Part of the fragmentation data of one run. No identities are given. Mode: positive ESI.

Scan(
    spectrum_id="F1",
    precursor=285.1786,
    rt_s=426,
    mass=np.array([285.1797, 138.9571, 149.1337, 175.9359, 199.1663, 101.9711, 135.0505, 283.1425, 268.9381, 239.1911]),
    rel_int=np.array([10000, 1246, 1193, 1193, 1165, 1138, 1111, 1057, 1003, 975])
)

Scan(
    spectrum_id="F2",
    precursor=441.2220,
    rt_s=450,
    mass=np.array([441.2256, 439.3104, 438.7919, 215.1738, 307.1647, 385.2631, 399.1963, 384.8999, 342.0639, 306.8857]),
    rel_int=np.array([10000, 1810, 1403, 1222, 1154, 1108, 1086, 1063, 1018, 995])
)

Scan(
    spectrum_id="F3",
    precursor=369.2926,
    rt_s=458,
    mass=np.array([369.2957, 367.2828, 340.1051, 286.7240, 271.7001, 313.2102, 285.1389, 299.1981, 147.1185, 211.9138]),
    rel_int=np.array([10000, 2028, 584, 573, 527, 515, 504, 481, 458, 447])
)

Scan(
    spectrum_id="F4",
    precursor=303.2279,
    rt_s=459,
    mass=np.array([303.2261, 147.9647, 109.0976, 219.2170, 226.1626, 240.2205, 233.2541, 231.1402, 274.2255, 91.1295]),
    rel_int=np.array([10000, 2246, 2070, 1982, 1630, 1630, 1498, 1454, 1454, 1410])
)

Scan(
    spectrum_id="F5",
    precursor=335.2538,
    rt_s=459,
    mass=np.array([335.2549, 333.2446, 315.1730, 175.1450, 195.1313, 279.0652, 268.0937, 96.9968, 159.9242, 161.1750]),
    rel_int=np.array([10000, 1201, 477, 415, 406, 398, 389, 362, 336, 336])
)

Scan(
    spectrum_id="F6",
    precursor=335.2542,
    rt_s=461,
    mass=np.array([335.2539, 277.1335, 297.2116, 290.7961, 292.2437, 138.8775, 317.2399, 164.0174, 171.0809, 239.0990]),
    rel_int=np.array([10000, 733, 704, 690, 632, 603, 575, 560, 503, 503])
)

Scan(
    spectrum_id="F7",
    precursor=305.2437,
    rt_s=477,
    mass=np.array([305.2454, 303.1252, 271.7790, 231.1887, 120.0924, 203.1296, 229.1536, 303.2050, 285.2735]),
    rel_int=np.array([10000, 1812, 1577, 1477, 1343, 1276, 1107, 839, 436])
)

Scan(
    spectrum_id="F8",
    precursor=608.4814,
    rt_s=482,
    mass=np.array([608.4832, 327.2272, 605.4067, 315.2289, 605.0599, 573.3917, 606.8994, 509.1953, 353.2761, 606.4529]),
    rel_int=np.array([10000, 2825, 2429, 2062, 2006, 1582, 1526, 1412, 1384, 1328])
)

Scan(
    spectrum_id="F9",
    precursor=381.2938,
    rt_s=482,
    mass=np.array([381.2952, 315.2290, 316.2349, 378.2978, 293.1530, 316.3403, 223.0963, 378.3300, 257.8727, 364.2714]),
    rel_int=np.array([10000, 2686, 1967, 1311, 1163, 1099, 825, 825, 719, 656])
)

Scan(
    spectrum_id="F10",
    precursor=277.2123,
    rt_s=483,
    mass=np.array([277.2084, 275.1625, 236.1998, 227.2115, 275.0998, 243.2159]),
    rel_int=np.array([10000, 2416, 2349, 2080, 1744, 1677])
)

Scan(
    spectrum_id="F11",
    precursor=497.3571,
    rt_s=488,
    mass=np.array([497.3579, 381.2734, 437.2849, 430.9200, 294.9401, 495.3484, 312.2573, 439.3283, 285.1461, 355.2571]),
    rel_int=np.array([10000, 5083, 2192, 1893, 1860, 1860, 1827, 1827, 1794, 1794])
)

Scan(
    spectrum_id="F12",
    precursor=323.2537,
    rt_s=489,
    mass=np.array([323.2575, 321.2438, 290.9254, 321.2019, 299.8944, 275.8896, 321.3194, 107.0886, 184.8857]),
    rel_int=np.array([10000, 3191, 1470, 1326, 1290, 1255, 1255, 609, 502])
)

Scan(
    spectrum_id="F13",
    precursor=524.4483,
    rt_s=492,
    mass=np.array([507.4255, 508.4286, 441.3515, 265.9569, 490.2911, 388.2421, 375.3432, 251.1919, 521.3614, 387.2505]),
    rel_int=np.array([10000, 6108, 5029, 3174, 2754, 2695, 2576, 2455, 2455, 2275])
)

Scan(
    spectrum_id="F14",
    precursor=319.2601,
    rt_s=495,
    mass=np.array([319.2601, 246.0052, 317.1552, 185.8938, 249.1838, 257.2213, 274.1798, 120.9425, 278.2914]),
    rel_int=np.array([10000, 6001, 5332, 4221, 3889, 3777, 3110, 2666, 1666])
)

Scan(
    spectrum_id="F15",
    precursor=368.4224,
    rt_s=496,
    mass=np.array([368.4215, 262.9760, 285.1692, 123.0814, 256.2197, 363.2575, 299.1898, 298.2350, 257.0614, 366.7443]),
    rel_int=np.array([10000, 1576, 1519, 1289, 1289, 1204, 1175, 1118, 1060, 1031])
)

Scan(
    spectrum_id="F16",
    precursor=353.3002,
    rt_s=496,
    mass=np.array([353.3004, 295.2850, 236.9312, 104.1370, 216.9176, 305.0201, 313.3037, 332.3067, 331.3043, 351.2458]),
    rel_int=np.array([10000, 1061, 894, 875, 875, 875, 745, 707, 652, 652])
)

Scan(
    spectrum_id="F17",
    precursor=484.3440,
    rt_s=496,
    mass=np.array([481.1676, 482.3139, 243.1661, 369.2604, 185.1321, 482.4002, 226.9474, 291.2374, 450.7377, 381.7440]),
    rel_int=np.array([10000, 9707, 8384, 8237, 7793, 7207, 6763, 6763, 6616, 6470])
)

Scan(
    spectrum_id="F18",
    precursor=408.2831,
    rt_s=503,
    mass=np.array([408.2880, 405.3356, 405.0161, 226.9507, 361.3336, 226.1599, 259.2298, 405.2725, 228.2719, 242.2734]),
    rel_int=np.array([10000, 8486, 3408, 3181, 2803, 2576, 2424, 2424, 2349, 2349])
)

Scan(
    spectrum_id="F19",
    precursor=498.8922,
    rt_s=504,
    mass=np.array([496.8465, 497.3491, 495.8287, 226.9481, 130.1601, 249.2152, 496.3639, 430.9240, 496.3124, 183.0958]),
    rel_int=np.array([10000, 9809, 8627, 8337, 5295, 5295, 4904, 4510, 4218, 4119])
)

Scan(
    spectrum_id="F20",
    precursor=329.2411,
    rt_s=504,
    mass=np.array([329.2427, 286.2762, 126.0985, 309.9382, 244.1174, 263.1252, 287.2812, 289.1395, 285.2871, 158.0500]),
    rel_int=np.array([10000, 1377, 981, 964, 861, 775, 775, 740, 723, 688])
)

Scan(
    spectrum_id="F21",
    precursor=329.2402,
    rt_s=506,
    mass=np.array([329.2425, 286.2794, 287.1900, 269.2746, 103.0717, 250.2660, 285.7886, 327.2255, 268.2704, 231.2406]),
    rel_int=np.array([10000, 2310, 1519, 1456, 1425, 1298, 1202, 1202, 1076, 981])
)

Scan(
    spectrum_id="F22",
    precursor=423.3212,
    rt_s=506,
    mass=np.array([423.3225, 150.0129, 249.1464, 280.1974, 341.1969, 421.3763, 367.3286, 407.4113, 421.1883, 141.0889]),
    rel_int=np.array([10000, 994, 858, 858, 858, 838, 818, 818, 818, 780])
)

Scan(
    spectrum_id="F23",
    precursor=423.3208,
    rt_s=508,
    mass=np.array([423.3245, 421.3553, 186.8691, 413.8434, 245.2315, 323.1591, 406.3709, 380.8661, 217.9332, 421.2415]),
    rel_int=np.array([10000, 1963, 1425, 1210, 1129, 1102, 941, 914, 887, 860])
)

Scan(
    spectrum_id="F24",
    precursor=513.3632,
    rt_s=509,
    mass=np.array([214.1574, 257.2397, 244.1575, 511.8353, 272.7053, 272.1946, 243.1882, 231.2103, 297.2173, 271.2021]),
    rel_int=np.array([10000, 8239, 5554, 5369, 5278, 5093, 5000, 4907, 4722, 4536])
)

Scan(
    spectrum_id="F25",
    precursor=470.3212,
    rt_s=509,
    mass=np.array([301.9036, 355.2570, 405.2605, 439.2767, 340.0762, 338.3022, 427.2301]),
    rel_int=np.array([10000, 9766, 7618, 7385, 6906, 6194, 3097])
)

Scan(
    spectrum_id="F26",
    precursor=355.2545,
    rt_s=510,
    mass=np.array([355.2562, 331.3088, 345.0156, 313.2963, 314.2975, 99.0561, 111.0605, 127.0948, 294.2990, 331.8209]),
    rel_int=np.array([10000, 2389, 1536, 1433, 1433, 1365, 1365, 1296, 1296, 1160])
)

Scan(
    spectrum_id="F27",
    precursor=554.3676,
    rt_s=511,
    mass=np.array([554.3704, 524.3619, 524.8594, 552.3920, 535.6596, 538.4639, 551.2252, 551.7113, 527.9993, 283.2535]),
    rel_int=np.array([10000, 5166, 3579, 2214, 1808, 1771, 1771, 1771, 1735, 1660])
)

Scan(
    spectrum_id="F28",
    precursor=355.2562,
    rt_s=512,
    mass=np.array([355.2587, 331.3071, 291.2750, 313.2982, 113.0748, 216.9178, 332.2924, 353.0919, 223.0666, 219.2072]),
    rel_int=np.array([10000, 4839, 2673, 2581, 2120, 2120, 2074, 2074, 2028, 1890])
)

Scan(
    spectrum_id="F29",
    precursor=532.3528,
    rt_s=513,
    mass=np.array([532.3563, 529.3701, 530.3693, 232.1282, 291.1938, 529.4507, 226.9539, 465.2313, 271.0647, 355.2610]),
    rel_int=np.array([10000, 4263, 3105, 1338, 1043, 998, 930, 930, 907, 907])
)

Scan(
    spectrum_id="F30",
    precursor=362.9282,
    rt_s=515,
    mass=np.array([226.9495, 158.9651, 162.0557, 361.2353, 120.1471, 361.2655, 227.9503, 361.1407, 360.3318]),
    rel_int=np.array([10000, 7480, 4453, 3445, 2605, 2437, 2269, 1765, 1512])
)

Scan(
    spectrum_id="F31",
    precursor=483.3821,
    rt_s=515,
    mass=np.array([481.3688, 483.3807, 331.7668, 351.1948, 392.1623, 451.1990, 474.2171, 478.3434, 480.2606, 359.1125]),
    rel_int=np.array([10000, 9912, 5044, 3784, 3784, 3604, 3064, 2703, 2612, 2343])
)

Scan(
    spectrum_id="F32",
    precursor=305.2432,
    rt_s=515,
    mass=np.array([237.1735, 206.1162, 287.2705, 303.1527, 193.0906, 290.2399, 267.1140, 303.2987]),
    rel_int=np.array([10000, 7498, 7498, 6782, 6427, 5536, 5000, 1428])
)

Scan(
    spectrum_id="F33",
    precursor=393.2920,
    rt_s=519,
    mass=np.array([393.2964, 149.0231, 167.0332, 121.0291, 150.0231, 391.2397, 159.9668, 279.1813, 99.0361, 113.1360]),
    rel_int=np.array([10000, 9551, 2279, 1677, 1398, 1053, 1032, 989, 925, 903])
)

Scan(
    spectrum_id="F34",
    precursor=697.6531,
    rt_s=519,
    mass=np.array([360.3201, 413.2687, 414.2503, 430.9162, 361.3265, 498.9141, 156.9504, 158.9691, 138.8961, 226.9516]),
    rel_int=np.array([10000, 5308, 3813, 3762, 3711, 3247, 3196, 2629, 2474, 2217])
)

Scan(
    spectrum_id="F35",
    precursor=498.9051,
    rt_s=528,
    mass=np.array([226.9520, 362.9252, 158.9656, 413.3049, 430.9102, 227.9553, 253.8710, 153.0703, 497.3589, 78.9452]),
    rel_int=np.array([10000, 3518, 1888, 1670, 1610, 1312, 1293, 1133, 1133, 994])
)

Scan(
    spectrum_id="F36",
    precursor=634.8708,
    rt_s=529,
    mass=np.array([632.4279, 226.9541, 362.9265, 430.9128, 609.3981, 632.9194, 498.8973, 609.1033, 631.4022, 569.3914]),
    rel_int=np.array([10000, 8633, 8394, 8096, 6367, 4583, 3691, 3691, 3511, 3452])
)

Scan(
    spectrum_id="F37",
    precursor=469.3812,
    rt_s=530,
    mass=np.array([469.3875, 294.1592, 362.6702, 191.0605, 449.4166, 466.3694, 466.8240, 226.9477, 450.4424, 466.3015]),
    rel_int=np.array([10000, 758, 656, 617, 591, 565, 540, 514, 514, 463])
)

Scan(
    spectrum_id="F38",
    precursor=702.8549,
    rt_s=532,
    mass=np.array([430.9133, 226.9514, 498.9087, 682.7653, 362.9305, 566.8836, 158.9583, 431.9149, 668.9308, 668.4264]),
    rel_int=np.array([10000, 6333, 5098, 4951, 4285, 3857, 3381, 3191, 2524, 2476])
)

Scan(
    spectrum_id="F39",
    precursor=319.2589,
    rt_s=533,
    mass=np.array([319.2600, 275.8924, 317.0697, 278.0652, 184.8800]),
    rel_int=np.array([10000, 2766, 2013, 1949, 1824])
)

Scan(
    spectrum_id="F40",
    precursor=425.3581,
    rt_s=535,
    mass=np.array([425.3580, 423.3281, 297.7608, 422.3318, 273.0041, 270.9789, 383.2699, 296.2859, 422.2173, 381.8529]),
    rel_int=np.array([10000, 3704, 3025, 2469, 2346, 2222, 2161, 1975, 1975, 1357])
)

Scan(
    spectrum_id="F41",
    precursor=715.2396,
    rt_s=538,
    mass=np.array([164.9201, 647.2526, 300.8952, 715.2342, 232.9071, 648.2577, 712.4605, 713.4436, 681.9716, 529.3403]),
    rel_int=np.array([10000, 7949, 6978, 4141, 3918, 3770, 3059, 3059, 2947, 2649])
)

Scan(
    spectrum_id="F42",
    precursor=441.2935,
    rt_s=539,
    mass=np.array([441.2941, 438.5035, 439.5040, 403.3075, 371.1687, 256.2900, 214.2557, 286.7547, 273.1919, 427.7197]),
    rel_int=np.array([10000, 3413, 3413, 2008, 1887, 1847, 1687, 1445, 1326, 1205])
)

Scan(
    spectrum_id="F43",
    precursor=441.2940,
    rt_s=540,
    mass=np.array([441.2979, 438.4987, 439.5080, 439.1978, 324.1227, 120.9273, 425.3835, 229.2715, 418.4561, 316.1603]),
    rel_int=np.array([10000, 2166, 2112, 1364, 1256, 1177, 1069, 989, 936, 829])
)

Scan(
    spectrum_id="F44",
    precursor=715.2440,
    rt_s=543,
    mass=np.array([647.2575, 300.8950, 164.9186, 232.9097, 713.4866, 648.2545, 446.8754, 682.4487, 712.7996, 712.5153]),
    rel_int=np.array([10000, 6416, 5049, 4395, 4343, 3940, 3284, 3030, 2981, 2878])
)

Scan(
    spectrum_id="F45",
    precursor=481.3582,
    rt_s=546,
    mass=np.array([481.3643, 442.3082, 441.3082, 423.3264, 325.2519, 226.9446, 479.3578, 479.3971, 476.8773, 365.2745]),
    rel_int=np.array([10000, 5713, 5488, 3308, 3232, 3157, 2708, 2556, 2406, 2330])
)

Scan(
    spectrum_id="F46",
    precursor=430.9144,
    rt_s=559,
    mass=np.array([226.9510, 227.9556, 79.9083, 428.2262, 149.0708, 228.9582, 428.3044, 199.2004, 295.9506, 362.9289]),
    rel_int=np.array([10000, 1493, 1409, 1409, 1240, 1240, 1240, 1155, 1155, 1127])
)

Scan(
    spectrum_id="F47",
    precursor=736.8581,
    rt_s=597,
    mass=np.array([226.9513, 698.9823, 699.4819, 158.9631, 566.8859, 498.8993, 430.9232, 702.8621, 431.9355, 299.2010]),
    rel_int=np.array([10000, 8066, 5249, 4585, 4089, 3369, 3315, 3315, 3040, 2487])
)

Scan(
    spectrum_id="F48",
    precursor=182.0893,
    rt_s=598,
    mass=np.array([125.9879, 145.9570, 96.9732, 143.9549, 98.9687, 117.9751, 158.9740, 161.9789, 140.9607, 119.9614]),
    rel_int=np.array([10000, 5000, 4900, 4900, 4800, 4600, 4600, 4399, 4099, 3899])
)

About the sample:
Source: Homo sapiens
MS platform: maXis
Preparation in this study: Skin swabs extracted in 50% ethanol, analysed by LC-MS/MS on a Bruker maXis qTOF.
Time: day 1
Material: facial skin swab
Dataset: 3D molecular analysis of skin surface Time Course -man-Face. MS/MS Data
MassIVE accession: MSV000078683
